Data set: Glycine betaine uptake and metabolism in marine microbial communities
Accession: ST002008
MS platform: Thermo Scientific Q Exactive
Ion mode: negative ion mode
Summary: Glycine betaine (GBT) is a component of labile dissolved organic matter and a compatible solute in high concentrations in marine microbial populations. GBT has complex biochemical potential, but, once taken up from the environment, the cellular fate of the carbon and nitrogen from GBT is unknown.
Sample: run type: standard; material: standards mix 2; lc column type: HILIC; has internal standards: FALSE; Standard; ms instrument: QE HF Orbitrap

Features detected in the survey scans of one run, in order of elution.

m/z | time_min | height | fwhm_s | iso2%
193.0502 | 2.58 | 3.5e5 | 8 | -
303.9028 | 2.58 | 1.6e5 | 8 | -
271.0882 | 2.60 | 2.0e5 | 6 | -
242.1763 | 2.60 | 1.7e5 | 5 | -
245.1395 | 2.60 | 1.7e5 | 4 | -
134.8937 | 2.60 | 1.7e5 | 9 | -
194.9054 | 2.60 | 1.5e5 | 8 | -
159.0656 | 2.62 | 3.2e5 | 8 | -
231.0873 | 2.62 | 3.1e5 | 7 | -
60.8696 | 2.63 | 7.0e5 | 9 | -
149.0599 | 2.63 | 3.5e5 | 5 | -
213.1130 | 2.63 | 2.5e5 | 7 | -
139.0062 | 2.63 | 2.4e5 | 5 | -
149.0001 | 2.65 | 5.1e5 | 6 | -
171.1020 | 2.65 | 4.8e5 | 12 | -
191.0709 | 2.65 | 4.8e5 | 6 | -
61.0270 | 2.65 | 3.3e5 | 13 | -
154.0867 | 2.65 | 2.7e5 | 5 | -
287.0776 | 2.65 | 2.1e5 | 5 | -
89.0233 | 2.65 | 1.3e5 | 21 | -
513.3299 | 2.66 | 6.7e5 | 4 | -
203.0922 | 2.66 | 2.3e5 | 5 | -
228.0805 | 2.66 | 2.0e5 | 11 | -
146.0601 | 2.66 | 1.3e5 | 7 | -
201.0764 | 2.68 | 7.1e5 | 4 | -
157.0863 | 2.68 | 6.1e5 | 4 | -
170.0816 | 2.68 | 6.1e5 | 4 | -
92.0205 | 2.68 | 5.3e5 | 5 | -
93.0178 | 2.68 | 4.9e5 | 4 | -
187.1335 | 2.68 | 4.4e5 | 3 | -
93.0002 | 2.68 | 4.1e5 | 5 | -
187.0971 | 2.68 | 3.1e5 | 6 | -
83.0127 | 2.68 | 3.0e5 | 5 | -
199.0972 | 2.68 | 2.6e5 | 5 | -
80.9156 | 2.68 | 2.1e5 | 10 | -
164.0346 | 2.68 | 1.8e5 | 10 | -
123.0440 | 2.68 | 1.6e5 | 6 | -
217.0716 | 2.69 | 5.9e5 | 3 | -
269.0671 | 2.69 | 5.5e5 | 4 | -
322.0397 | 2.69 | 4.5e5 | 4 | -
143.0705 | 2.69 | 3.5e5 | 7 | -
104.0165 | 2.69 | 2.6e5 | 3 | -
61.0047 | 2.69 | 2.5e5 | 27 | -
173.0815 | 2.69 | 2.3e5 | 5 | -
159.1019 | 2.69 | 2.3e5 | 6 | -
162.0553 | 2.69 | 2.2e5 | 10 | -
185.0817 | 2.69 | 1.3e5 | 6 | -
78.9177 | 2.69 | 1.3e5 | 10 | -
60.9671 | 2.71 | 5.2e5 | 6 | -
187.0608 | 2.71 | 3.8e5 | 10 | -
189.0766 | 2.71 | 2.1e5 | 10 | -
81.0446 | 2.71 | 1.7e5 | 29 | -
60.8696 | 2.72 | 6.7e5 | 6 | -
209.0454 | 2.72 | 4.9e5 | 10 | -
139.9372 | 2.72 | 1.4e5 | 39 | -
85.0283 | 2.74 | 4.1e5 | 28 | -
102.0267 | 2.74 | 1.3e5 | 7 | -
91.0290 | 2.77 | 7.1e5 | 4 | -
92.0243 | 2.77 | 5.9e5 | 4 | -
82.0399 | 2.77 | 5.5e5 | 5 | -
65.0134 | 2.77 | 3.3e5 | 14 | -
134.0351 | 2.77 | 3.1e5 | 4 | -
150.0664 | 2.77 | 2.9e5 | 10 | -
136.0507 | 2.77 | 2.9e5 | 12 | -
418.8668 | 2.77 | 1.8e5 | 14 | -
63.9995 | 2.77 | 1.6e5 | 27 | -
111.0190 | 2.77 | 1.0e5 | 10 | -
72.9920 | 2.77 | 1.0e5 | 9 | -
357.0621 | 2.78 | 2.8e5 | 7 | -
105.9348 | 2.78 | 1.9e5 | 36 | -
156.9423 | 2.78 | 1.5e5 | 13 | -
184.0068 | 2.80 | 1.9e5 | 56 | -
123.9010 | 2.83 | 2.3e5 | 72 | -
228.0758 | 2.83 | 2.1e5 | 22 | -
205.1271 | 2.84 | 8.4e5 | 24 | -
61.0170 | 2.84 | 6.2e5 | 10 | -
90.9702 | 2.84 | 4.2e5 | 24 | -
246.9301 | 2.84 | 2.5e5 | 14 | -
210.0591 | 2.84 | 2.3e5 | 9 | -
312.9020 | 2.84 | 1.5e5 | 20 | -
102.0549 | 2.84 | 1.1e5 | 15 | -
92.0494 | 2.84 | 1.0e5 | 8 | -
152.9965 | 2.86 | 1.7e5 | 18 | -
83.0128 | 2.86 | 1.3e5 | 5 | -
120.0557 | 2.87 | 4.4e5 | 10 | -
121.0509 | 2.87 | 4.3e5 | 6 | -
118.0400 | 2.87 | 3.8e5 | 4 | -
171.0665 | 2.87 | 3.7e5 | 5 | -
105.0447 | 2.87 | 3.6e5 | 9 | -
130.0401 | 2.87 | 3.0e5 | 14 | -
131.0353 | 2.87 | 2.7e5 | 14 | -
148.0508 | 2.87 | 2.3e5 | 22 | -
133.0510 | 2.87 | 1.8e5 | 11 | -
61.1154 | 2.87 | 1.6e5 | 10 | -
146.0239 | 2.87 | 1.4e5 | 5 | -
180.9575 | 2.89 | 2.6e5 | 19 | -
226.1060 | 2.90 | 2.1e5 | 28 | -
146.0531 | 2.90 | 1.8e5 | 10 | -
122.0318 | 2.90 | 9.9e4 | 6 | -
339.9045 | 2.93 | 6.2e5 | 58 | -
61.0275 | 2.93 | 3.2e5 | 17 | -
214.0803 | 2.93 | 2.2e5 | 21 | -
61.0098 | 2.93 | 1.8e5 | 9 | -
60.9734 | 2.93 | 1.8e5 | 8 | -
440.8609 | 2.93 | 1.4e5 | 22 | -
140.9647 | 2.95 | 2.1e5 | 34 | -
60.9782 | 2.98 | 2.6e5 | 14 | -
185.0088 | 2.98 | 1.1e5 | 4 | -
60.8696 | 2.99 | 7.1e5 | 14 | -
100.0393 | 2.99 | 1.2e5 | 18 | -
138.0188 | 2.99 | 1.0e5 | 23 | -
61.0270 | 3.04 | 3.2e5 | 41 | -
239.1401 | 3.04 | 1.2e5 | 15 | -
60.9791 | 3.05 | 2.7e5 | 87 | -
87.0076 | 3.05 | 1.6e5 | 56 | -
118.9258 | 3.05 | 1.4e5 | 26 | -
125.8986 | 3.05 | 1.2e5 | 11 | -
297.0861 | 3.05 | 1.1e5 | 7 | -
96.0080 | 3.07 | 1.5e5 | 14 | -
420.1017 | 3.07 | 1.3e5 | 9 | -
156.9423 | 3.07 | 9.3e4 | 8 | -
380.0652 | 3.10 | 2.2e5 | 28 | -
61.0102 | 3.10 | 1.6e5 | 12 | -
60.9735 | 3.11 | 1.8e5 | 24 | -
593.1728 | 3.11 | 1.4e5 | 15 | -
79.9561 | 3.13 | 3.7e5 | 36 | -
228.0697 | 3.13 | 2.6e5 | 18 | -
122.0318 | 3.13 | 1.3e5 | 5 | -
296.0825 | 3.14 | 6.4e5 | 35 | -
440.9060 | 3.14 | 8.8e4 | 8 | -
91.0290 | 3.16 | 6.5e5 | 4 | -
82.0399 | 3.16 | 6.2e5 | 4 | -
92.0242 | 3.16 | 4.9e5 | 4 | -
130.0401 | 3.16 | 2.7e5 | 5 | -
118.0400 | 3.16 | 2.3e5 | 12 | -
61.9984 | 3.16 | 1.7e5 | 6 | -
80.9157 | 3.16 | 1.2e5 | 5 | -
60.9474 | 3.19 | 3.3e5 | 188 | -
61.0359 | 3.21 | 2.6e5 | 73 | -
268.9693 | 3.21 | 1.8e5 | 32 | -
233.1548 | 3.22 | 1.1e5 | 12 | -
135.0496 | 3.24 | 5.2e5 | 26 | -
318.0645 | 3.24 | 1.8e5 | 38 | -
359.0786 | 3.24 | 1.5e5 | 35 | -
163.0038 | 3.24 | 1.4e5 | 10 | -
374.9337 | 3.25 | 1.8e5 | 16 | -
246.9301 | 3.25 | 1.3e5 | 7 | -
60.9662 | 3.27 | 2.9e5 | 9 | -
165.0186 | 3.27 | 1.5e5 | 15 | -
334.9409 | 3.27 | 1.4e5 | 13 | -
88.0029 | 3.28 | 1.4e5 | 11 | -
124.0105 | 3.28 | 1.3e5 | 18 | -
139.9372 | 3.28 | 1.3e5 | 5 | -
124.0006 | 3.28 | 1.2e5 | 9 | -
92.0242 | 3.30 | 6.8e5 | 4 | -
82.0287 | 3.30 | 4.7e5 | 5 | -
136.0507 | 3.30 | 4.6e5 | 8 | -
163.0617 | 3.30 | 3.8e5 | 5 | -
111.0553 | 3.30 | 3.7e5 | 5 | -
123.0551 | 3.30 | 3.7e5 | 4 | -
120.0557 | 3.30 | 3.7e5 | 13 | -
134.0350 | 3.30 | 3.6e5 | 5 | -
148.0507 | 3.30 | 3.5e5 | 7 | -
95.0239 | 3.30 | 2.6e5 | 7 | -
121.0397 | 3.30 | 2.6e5 | 5 | -
153.9807 | 3.30 | 1.7e5 | 27 | -
122.0318 | 3.33 | 1.4e5 | 17 | -
87.0076 | 3.34 | 1.5e5 | 16 | -
60.9670 | 3.36 | 6.7e5 | 5 | -
131.0338 | 3.36 | 4.3e5 | 11 | -
171.1020 | 3.36 | 1.4e5 | 16 | -
60.8695 | 3.37 | 7.2e5 | 10 | -
61.9981 | 3.37 | 2.1e5 | 6 | -
281.2491 | 3.37 | 1.2e5 | 5 | -
61.0270 | 3.40 | 3.0e5 | 12 | -
194.9054 | 3.40 | 2.4e5 | 7 | -
164.0346 | 3.40 | 1.6e5 | 14 | -
150.0665 | 3.42 | 2.0e5 | 5 | -
228.0645 | 3.42 | 1.7e5 | 18 | -
72.9919 | 3.42 | 1.2e5 | 6 | -
61.0170 | 3.43 | 6.2e5 | 11 | -
133.9908 | 3.43 | 1.3e5 | 16 | -
163.0040 | 3.43 | 9.9e4 | 7 | -
143.9148 | 3.45 | 1.2e5 | 9 | -
82.0399 | 3.46 | 5.3e5 | 5 | -
111.0554 | 3.46 | 3.2e5 | 6 | -
123.0555 | 3.46 | 3.1e5 | 5 | -
114.0186 | 3.46 | 1.8e5 | 14 | -
336.3275 | 3.46 | 1.2e5 | 11 | -
103.9978 | 3.48 | 1.4e5 | 19 | -
239.1402 | 3.48 | 1.2e5 | 7 | -
142.9635 | 3.51 | 5.8e5 | 19 | -
131.0340 | 3.52 | 7.4e5 | 11 | -
202.0506 | 3.52 | 2.4e5 | 35 | -
60.9798 | 3.54 | 3.8e5 | 23 | -
228.0607 | 3.54 | 2.1e5 | 6 | -
138.0187 | 3.54 | 1.4e5 | 44 | -
141.9669 | 3.54 | 1.3e5 | 12 | -
129.0911 | 3.56 | 1.6e5 | 22 | -
148.0507 | 3.57 | 2.1e5 | 8 | -
